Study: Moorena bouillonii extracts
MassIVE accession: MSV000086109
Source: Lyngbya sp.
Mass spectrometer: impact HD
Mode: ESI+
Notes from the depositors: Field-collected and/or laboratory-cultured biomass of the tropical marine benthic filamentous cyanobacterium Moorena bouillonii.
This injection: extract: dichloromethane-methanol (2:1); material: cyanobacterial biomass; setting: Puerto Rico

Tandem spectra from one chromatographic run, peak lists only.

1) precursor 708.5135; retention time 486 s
MAJOR: 495.2629, 496.2673, 551.3262, 552.3304, 607.3915, 608.3936, 663.4532, 664.4603. MINOR: 398.2782, 434.2502, 439.1984, 497.2752, 553.3352, 609.3987, 665.4619, 676.5110, 705.5692, 706.3611, 706.5113, 706.7287.

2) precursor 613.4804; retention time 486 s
MAJOR: 613.4807. MINOR: 255.2187, 283.2527, 333.1968, 487.3340, 488.3376, 610.5106, 611.4660, 611.5108.

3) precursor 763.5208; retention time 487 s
MAJOR: 101.0421, 760.5804. MINOR: 102.0455, 193.0658, 281.1432, 309.2784, 337.2059, 338.2164, 339.2184, 371.2177, 636.4846, 759.5757, 760.6981, 761.5936, 761.7001, 763.5309.

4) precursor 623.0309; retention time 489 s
MAJOR: 477.9861, 540.0046, 558.0157, 623.0311. MINOR: 269.9231, 287.9340, 289.9320, 331.9433, 349.9582, 351.9507, 353.9440, 373.9572, 393.9643, 395.9649, 413.9721, 415.9674, 455.9823, 457.9768, 475.9902, 541.0027, 620.6313, 621.4949.

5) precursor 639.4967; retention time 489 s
MAJOR: 639.4964. MINOR: 130.0951, 134.0714, 255.1102, 255.2211, 283.2517, 284.2556, 311.2857, 325.1495, 359.2159, 363.2081, 374.2563, 380.3829, 381.3841, 398.3924, 399.3935, 559.2641, 564.4808, 618.6223, 619.6241, 636.5289, 636.6272, 637.2879, 637.3517, 637.3882, 637.5295, 637.5963, 637.6431.

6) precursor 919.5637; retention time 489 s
MAJOR: 578.2900, 622.2781, 919.5641. MINOR: 477.2610, 491.2430, 506.2646, 507.2751, 518.2285, 535.2398, 536.2424, 549.2444, 551.2584, 552.2722, 563.2640, 564.2642, 579.2923, 591.2597, 592.2650, 604.2681, 605.2706, 623.2845, 625.2274, 639.2811, 651.2874, 901.5506, 902.5553, 903.5616, 917.5817.

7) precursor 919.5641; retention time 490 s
MAJOR: 578.2887, 622.2794, 901.5513, 919.5612. MINOR: 477.2625, 491.2401, 506.2624, 507.2717, 518.2287, 519.2698, 535.2364, 535.2643, 536.2374, 551.2644, 552.2726, 563.2614, 564.2690, 579.2910, 591.2579, 604.2674, 621.2803, 623.2786, 624.2796, 639.2759, 651.2816, 902.5613, 903.5586, 917.5804.

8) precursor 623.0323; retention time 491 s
MAJOR: 477.9870, 540.0048, 558.0151, 623.0325. MINOR: 267.9310, 269.9268, 290.9138, 329.9516, 331.9438, 351.9518, 353.9461, 373.9581, 393.9636, 413.9720, 415.9645, 455.9819, 457.9813, 475.9920, 541.0091, 620.6325, 621.5049.

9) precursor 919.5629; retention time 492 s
MAJOR: 578.2913, 622.2786, 901.5518, 919.5624. MINOR: 477.2619, 491.2408, 506.2656, 518.2275, 519.2734, 534.2626, 535.2339, 536.2413, 549.2488, 551.2639, 563.2645, 564.2675, 579.2923, 591.2608, 592.2704, 604.2726, 605.2708, 609.2779, 623.2815, 639.2836, 651.2815, 902.5600, 903.5569, 917.5792.

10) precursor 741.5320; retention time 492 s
MAJOR: 741.5304. MINOR: 398.2801, 400.2794, 569.4532, 570.4549, 593.2331, 595.2368, 653.2604, 654.2589, 655.2525, 655.4903, 656.4973, 657.4984, 738.5497, 738.6956, 738.7864, 739.5761, 739.6558, 739.7947.

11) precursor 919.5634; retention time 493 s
MAJOR: 578.2869, 622.2769, 901.5547, 919.5622. MINOR: 476.2502, 477.2617, 491.2424, 506.2624, 507.2701, 518.2249, 519.2695, 534.2574, 535.2369, 535.2623, 536.2382, 549.2512, 551.2661, 563.2630, 564.2675, 579.2899, 591.2593, 592.2627, 604.2675, 605.2684, 609.2701, 623.2846, 902.5569, 903.5576.

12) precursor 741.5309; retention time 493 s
MAJOR: 741.5311. MINOR: 375.2350, 398.2781, 400.2761, 420.2019, 487.2955, 569.4533, 570.4559, 593.2300, 594.2322, 621.2244, 623.2233, 653.2562, 654.2621, 655.2535, 655.4923, 656.2585, 656.4946, 657.4978, 738.5394, 738.5848, 739.5776, 739.6549.

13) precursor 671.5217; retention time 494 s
MAJOR: 671.5222. MINOR: 120.0161, 181.0632, 197.0639, 254.2390, 283.2523, 311.2820, 312.2846, 358.2267, 360.2429, 361.2467, 362.2591, 364.3134, 374.2607, 380.2111, 381.2174, 382.2103, 400.2843, 416.1869, 418.1868, 418.3611, 419.3717, 640.5295, 668.5520, 669.3353, 669.5460, 669.6208, 669.7023.

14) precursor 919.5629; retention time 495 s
MAJOR: 578.2888, 591.2585, 622.2783, 901.5519, 919.5624. MINOR: 477.2604, 491.2415, 506.2660, 507.2684, 518.2307, 519.2689, 534.2570, 535.2626, 536.2407, 549.2466, 551.2658, 563.2639, 564.2676, 579.2920, 592.2627, 604.2673, 609.2711, 623.2811, 651.2808, 677.3008, 902.5571, 903.5610, 917.5817.

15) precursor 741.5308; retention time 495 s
MAJOR: 741.5304. MINOR: 123.0141, 195.0446, 235.1166, 237.0934, 290.2387, 398.2804, 400.2817, 420.2123, 421.2115, 456.1855, 569.4578, 570.4576, 593.2335, 621.2291, 653.2501, 654.2520, 655.2425, 655.4887, 655.6343, 656.4969, 657.4978, 702.5270, 738.5969, 739.5665, 739.6656, 739.7996.

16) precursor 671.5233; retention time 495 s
MAJOR: 671.5228. MINOR: 116.0433, 123.0162, 181.0639, 283.2505, 284.2528, 311.2831, 312.2868, 360.2448, 361.2421, 364.3137, 374.2579, 375.2562, 380.2113, 381.2138, 382.2096, 391.2071, 400.2781, 416.1881, 418.1793, 418.3630, 419.3613, 640.5299, 668.5545, 668.6195, 668.7047, 669.3329, 669.5499.

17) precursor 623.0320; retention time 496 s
MAJOR: 477.9865, 540.0046, 558.0142, 623.0315. MINOR: 289.9331, 309.9440, 331.9426, 351.9529, 353.9478, 354.9342, 371.9638, 393.9639, 413.9730, 415.9671, 455.9830, 475.9910, 478.9874, 541.0041, 619.6190, 620.6342, 621.4940.

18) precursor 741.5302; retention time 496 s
MAJOR: 741.5295. MINOR: 223.0797, 466.3152, 569.4586, 570.4583, 593.2324, 595.2222, 621.2289, 653.2534, 655.4914, 655.6469, 656.5010, 657.5001, 738.5144, 738.5755, 739.3630, 739.5082, 739.5554, 739.6479, 739.7826.

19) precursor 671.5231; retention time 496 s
MAJOR: 671.5231. MINOR: 283.2510, 284.2554, 311.2832, 312.2841, 360.2424, 361.2421, 364.3147, 374.2559, 380.2115, 381.2074, 382.2066, 392.2100, 400.2806, 416.1904, 418.1803, 418.3629, 419.3571, 613.5588, 640.5272, 650.5660, 668.5497, 668.6127, 669.3345, 669.4178, 669.5479, 669.6163, 669.9854.

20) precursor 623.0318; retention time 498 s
MAJOR: 475.9903, 477.9858, 540.0040, 558.0144, 623.0308. MINOR: 247.9188, 269.9243, 287.9348, 289.9313, 311.9359, 331.9456, 333.9387, 349.9596, 351.9548, 373.9594, 393.9627, 411.9733, 413.9728, 415.9648, 455.9812, 457.9762, 478.9873, 541.0089, 620.5869, 621.4926.

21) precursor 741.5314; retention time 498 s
MAJOR: 741.5330. MINOR: 193.0646, 199.0390, 209.0588, 237.0904, 369.1836, 375.2438, 400.2756, 420.2068, 456.1835, 458.1915, 466.3053, 593.2387, 653.2504, 654.2574, 655.2534, 655.4908, 656.2473, 656.4919, 738.5890, 738.7972, 739.5659, 739.6971, 739.7866.

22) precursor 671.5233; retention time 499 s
MAJOR: 671.5226. MINOR: 283.2530, 284.2541, 295.1431, 311.2843, 312.2860, 360.2433, 361.2420, 364.3115, 374.2617, 380.2098, 382.2061, 400.2784, 416.1878, 418.1868, 418.3614, 419.2689, 419.3653, 640.5359, 650.5498, 667.5502, 668.5605, 668.7036, 669.3467, 669.4109, 669.5476, 669.6207, 669.7033.

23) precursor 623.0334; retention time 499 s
MAJOR: 477.9861, 540.0046, 558.0162, 623.0320. MINOR: 125.9663, 269.9252, 287.9353, 289.9337, 290.9174, 331.9444, 349.9572, 351.9512, 353.9482, 373.9560, 393.9633, 413.9730, 415.9627, 455.9836, 475.9853, 541.0068, 620.6329, 621.5226.

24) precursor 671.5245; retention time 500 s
MAJOR: 283.2516, 311.2845, 380.2114, 671.5241. MINOR: 123.0170, 167.0498, 181.0631, 197.0585, 312.2923, 360.2399, 361.2412, 364.3118, 374.2605, 381.2121, 382.2054, 383.2059, 391.2054, 393.1577, 400.2751, 416.1897, 417.1906, 418.1867, 418.3604, 419.3654, 668.5452, 669.3529, 669.4185, 669.5462.

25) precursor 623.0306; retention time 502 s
MAJOR: 540.0041, 558.0162, 623.0328. MINOR: 125.9671, 289.9301, 291.9246, 329.9478, 331.9453, 351.9538, 353.9480, 393.9660, 413.9692, 415.9684, 455.9846, 457.9782, 475.9927, 477.9886, 478.9759, 541.0062, 602.0210, 620.5133, 620.6387, 621.4270.

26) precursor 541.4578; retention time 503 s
MAJOR: 541.4574. MINOR: 123.0178, 179.0870, 181.0640, 193.0628, 195.0814, 209.0593, 221.0968, 223.0816, 235.1137, 249.0965, 295.1409, 374.2534, 495.3987, 538.4460, 539.2754, 539.3141, 539.4468.

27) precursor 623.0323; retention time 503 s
MAJOR: 477.9845, 540.0038, 558.0134, 623.0305. MINOR: 123.0148, 248.9686, 287.9304, 289.9331, 290.9150, 291.9268, 329.9473, 331.9408, 351.9537, 352.9352, 353.9443, 393.9617, 411.9755, 413.9708, 415.9656, 455.9820, 457.9763, 475.9881, 478.9829, 541.0031, 620.6354, 621.5208.

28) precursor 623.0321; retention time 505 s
MAJOR: 477.9831, 540.0035, 558.0164, 623.0309. MINOR: 125.9666, 285.9379, 287.9355, 289.9322, 291.9251, 329.9461, 331.9425, 351.9523, 391.9683, 393.9643, 413.9744, 415.9666, 455.9855, 457.9774, 475.9885, 478.9753, 541.0059, 621.5115.

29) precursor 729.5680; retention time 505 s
MAJOR: 729.5665. MINOR: 137.0328, 209.0642, 234.0628, 237.0939, 339.1873, 353.1886, 363.2763, 382.1790, 400.2737, 401.2871, 458.1821, 685.4396, 686.4459, 687.4390, 691.5367, 726.4811, 726.5644, 726.6350, 726.6996, 727.4584, 727.5665, 727.6246, 727.6990.

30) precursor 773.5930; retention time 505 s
MAJOR: 773.5923. MINOR: 279.1075, 374.2549, 400.2709, 711.6323, 721.5336, 722.5374, 770.6146, 770.6799, 771.5722, 771.6835.

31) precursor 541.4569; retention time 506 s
MAJOR: 541.4555. MINOR: 81.0393, 105.0417, 121.0746, 123.0155, 137.0327, 181.0608, 195.0773, 197.0614, 209.0618, 249.0941, 251.1133, 253.0892, 256.2489, 295.1377, 539.2592, 539.3200, 539.4712.

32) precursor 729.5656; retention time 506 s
MAJOR: 729.5655. MINOR: 195.0807, 199.0337, 293.1276, 309.1596, 337.2072, 400.2740, 421.2035, 437.2043, 453.2728, 613.5953, 641.6234, 685.4361, 686.4364, 687.4401, 691.4843, 726.5405, 726.5889, 726.7093, 727.3298, 727.3868, 727.4759, 727.5582, 727.6952.

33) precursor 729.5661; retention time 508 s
MAJOR: 729.5659. MINOR: 123.0146, 197.0578, 235.1146, 237.0943, 279.1856, 311.1328, 367.1647, 375.2430, 400.2695, 422.2162, 641.6170, 669.6175, 672.4792, 685.4367, 686.4431, 687.4409, 690.4900, 691.4885, 726.4756, 726.5604, 726.6263, 726.6701, 726.7109, 727.4638, 727.5533, 727.6785, 727.7130.

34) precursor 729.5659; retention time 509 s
MAJOR: 729.5660. MINOR: 123.0145, 137.0327, 195.0860, 374.2594, 380.1711, 398.1768, 420.2041, 421.3010, 422.1971, 561.3709, 641.6181, 670.6268, 671.5034, 672.4791, 685.4370, 686.4376, 687.4482, 689.5018, 690.4946, 726.4953, 726.5844, 726.6397, 726.7106, 727.4617, 727.5435, 727.6202, 727.7122.

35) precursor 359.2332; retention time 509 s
MAJOR: 359.2338. MINOR: 57.7721, 99.0141.

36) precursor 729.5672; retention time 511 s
MAJOR: 729.5673. MINOR: 181.0630, 209.0582, 312.2897, 369.1784, 400.2771, 419.1584, 420.1848, 422.1991, 431.3023, 603.4240, 641.6088, 669.6099, 673.4734, 685.4401, 686.4405, 687.4375, 691.4966, 726.4797, 726.5513, 726.5967, 726.6479, 726.7133, 727.4671, 727.5387, 727.5926.

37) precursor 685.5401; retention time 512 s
MAJOR: 685.5388. MINOR: 165.0660, 177.0668, 181.0637, 191.0539, 195.0803, 237.0971, 254.1239, 283.2515, 297.2641, 311.1364, 311.2851, 322.2461, 346.2623, 359.0204, 374.2580, 375.2567, 380.3889, 390.2524, 409.2105, 418.3666, 682.5560, 682.7308, 683.4310, 683.5604, 683.6309.

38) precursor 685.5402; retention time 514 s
MAJOR: 685.5395. MINOR: 116.0420, 137.0345, 179.0470, 197.0620, 221.0952, 223.0794, 255.1066, 277.2075, 283.2508, 297.2736, 311.2823, 312.2853, 341.1523, 346.2651, 374.2579, 375.2658, 381.1758, 418.3593, 559.3915, 682.5634, 682.6356, 682.7241, 683.4279, 683.5062, 683.5605, 683.6324, 683.7170.

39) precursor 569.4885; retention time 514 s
MAJOR: 291.1811. MINOR: 123.0159, 209.0649, 292.1872, 566.6232, 567.4807, 569.4894.

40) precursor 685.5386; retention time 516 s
MAJOR: 685.5399. MINOR: 123.0154, 165.0301, 195.0790, 211.0773, 223.0792, 251.1136, 267.1119, 283.2517, 297.2657, 307.1433, 311.2847, 312.2926, 374.2610, 375.2739, 380.1761, 390.2536, 400.2930, 418.3629, 432.3712, 559.3983, 682.5699, 682.6364, 682.7225, 683.4343, 683.5580, 683.6295, 683.7203.

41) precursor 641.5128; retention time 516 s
MAJOR: 641.5130. MINOR: 123.0152, 205.0683, 209.0594, 255.2169, 283.2506, 284.2598, 311.2861, 334.2264, 400.2720, 638.5411, 638.6150, 639.3260, 639.4042, 639.5062, 639.5706.

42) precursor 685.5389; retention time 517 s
MAJOR: 685.5403. MINOR: 183.0461, 197.0562, 237.0949, 267.1126, 275.1486, 297.2641, 311.2849, 319.1432, 329.1460, 369.1698, 374.2578, 375.2581, 398.3573, 400.2756, 418.3630, 431.3668, 559.3951, 561.4019, 617.5048, 618.5120, 682.5593, 682.6236, 682.7321, 683.3591, 683.4374, 683.5576, 683.6394.

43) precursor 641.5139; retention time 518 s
MAJOR: 641.5110. MINOR: 123.0152, 181.0641, 223.0791, 251.1079, 255.2173, 283.2518, 284.2620, 295.1373, 311.2820, 312.2822, 355.1683, 364.2326, 437.2000, 638.5067, 638.5415, 638.6071, 639.3147, 639.4109, 639.5251, 639.6754.

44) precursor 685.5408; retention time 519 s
MAJOR: 685.5410. MINOR: 198.1713, 209.0615, 237.0946, 253.0927, 267.1111, 296.1415, 297.2701, 311.2830, 374.2617, 375.2651, 398.3591, 405.2633, 521.3318, 559.4009, 599.4357, 617.5150, 650.5485, 682.3500, 682.5595, 682.6350, 682.7239, 683.4241, 683.4910, 683.5558, 683.6290, 683.7222.

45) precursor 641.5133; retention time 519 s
MAJOR: 641.5118. MINOR: 134.0698, 193.0629, 197.0643, 255.1064, 255.2152, 256.2228, 279.1076, 283.2512, 284.2511, 311.2837, 312.2863, 334.2226, 351.1960, 394.3393, 432.3711, 552.2706, 638.4871, 638.5433, 639.3085, 639.3475, 639.4059, 639.5284.

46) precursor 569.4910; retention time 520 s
MAJOR: 291.1813. MINOR: 181.0651, 292.1847, 337.1914, 567.4747, 569.4839.

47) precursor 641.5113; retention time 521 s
MAJOR: 641.5114. MINOR: 123.0155, 137.0335, 221.0976, 223.0815, 237.0953, 255.2165, 283.2512, 311.2827, 312.2861, 375.2524, 400.2683, 414.3669, 432.3750, 515.3815, 638.5405, 639.2972, 639.4083, 639.5347.

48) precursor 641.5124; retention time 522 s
MAJOR: 641.5124. MINOR: 130.1354, 181.0647, 197.0615, 255.2192, 283.2514, 284.2527, 311.2863, 323.1404, 375.2519, 432.3772, 437.1996, 515.3668, 638.5507, 639.3057, 639.4136, 639.4908, 639.5389.

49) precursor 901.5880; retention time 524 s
MAJOR: 591.2599, 592.2633, 623.2841, 901.5856. MINOR: 531.2347, 532.2454, 559.2335, 560.2346, 563.2660, 564.2681, 593.2670, 622.2813, 624.2901, 869.5622, 870.5638, 883.5440.

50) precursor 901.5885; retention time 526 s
MAJOR: 591.2596, 592.2622, 623.2863, 901.5814. MINOR: 531.2387, 559.2336, 563.2654, 564.2704, 593.2631, 622.2818, 624.2886, 869.5637, 870.5652.

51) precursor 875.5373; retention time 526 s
MAJOR: 492.2127, 503.2408, 504.2470, 875.5369. MINOR: 476.2546, 477.2549, 478.2403, 490.2643, 491.2072, 493.2137, 502.2368, 505.2528, 519.2290, 520.2475, 521.2487, 534.2606, 535.2687, 565.2395, 566.2430, 578.2504, 579.2570, 593.2721, 594.2692, 607.2521, 633.2660, 857.5245, 858.5394, 872.1706.
